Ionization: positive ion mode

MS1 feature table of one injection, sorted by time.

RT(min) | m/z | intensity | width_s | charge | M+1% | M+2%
13.58 | 900.530 | 1.2e2 | 10 | - | - | -
13.58 | 725.453 | 1.1e2 | 16 | - | - | -
13.58 | 846.501 | 1.1e2 | 9 | - | - | -
13.58 | 835.458 | 8.1e1 | 11 | 1 | 74 | -
13.58 | 759.451 | 7.4e1 | 12 | - | - | -
13.58 | 487.301 | 7.0e1 | 6 | - | - | -
13.58 | 742.454 | 6.1e1 | 3 | - | - | -
13.58 | 799.321 | 5.9e1 | 4 | - | - | -
13.58 | 934.426 | 4.9e1 | 6 | - | - | -
13.59 | 940.582 | 1.4e2 | 13 | 1 | 44 | -
13.59 | 641.282 | 1.0e2 | 19 | - | - | -
13.59 | 896.429 | 8.6e1 | 6 | - | - | -
13.59 | 609.444 | 7.9e1 | 12 | - | - | -
13.59 | 866.472 | 7.1e1 | 7 | - | - | -
13.59 | 761.465 | 7.0e1 | 9 | - | - | -
13.59 | 778.410 | 6.6e1 | 5 | - | - | -
13.59 | 826.514 | 6.5e1 | 10 | - | - | -
13.59 | 996.356 | 5.2e1 | 9 | 1 | 98 | 55
13.60 | 771.488 | 9.6e1 | 3 | 1 | 48 | -
13.60 | 581.405 | 9.3e1 | 19 | 1 | 57 | -
13.60 | 889.450 | 8.7e1 | 7 | - | - | -
13.60 | 703.430 | 8.7e1 | 8 | - | - | -
13.60 | 307.222 | 8.4e1 | 11 | - | - | -
13.60 | 835.441 | 8.2e1 | 4 | 1 | 74 | -
13.60 | 751.339 | 8.1e1 | 3 | - | - | -
13.60 | 776.415 | 8.0e1 | 18 | - | - | -
13.60 | 651.415 | 5.6e1 | 6 | - | - | -
13.60 | 573.387 | 5.3e1 | 8 | - | - | -
13.60 | 764.388 | 5.2e1 | 8 | - | - | -
13.60 | 767.461 | 5.1e1 | 4 | - | - | -
13.61 | 785.468 | 2.0e2 | 5 | - | - | -
13.61 | 487.313 | 7.9e1 | 3 | - | - | -
13.61 | 875.447 | 7.3e1 | 6 | - | - | -
13.61 | 796.512 | 6.5e1 | 16 | - | - | -
13.61 | 443.219 | 6.3e1 | 9 | - | - | -
13.61 | 635.421 | 5.0e1 | 4 | - | - | -
13.62 | 543.363 | 1.8e2 | 16 | 1 | 37 | -
13.62 | 939.570 | 1.6e2 | 18 | - | - | -
13.62 | 527.366 | 1.3e2 | 17 | 1 | 42 | -
13.62 | 848.474 | 1.2e2 | 11 | - | - | -
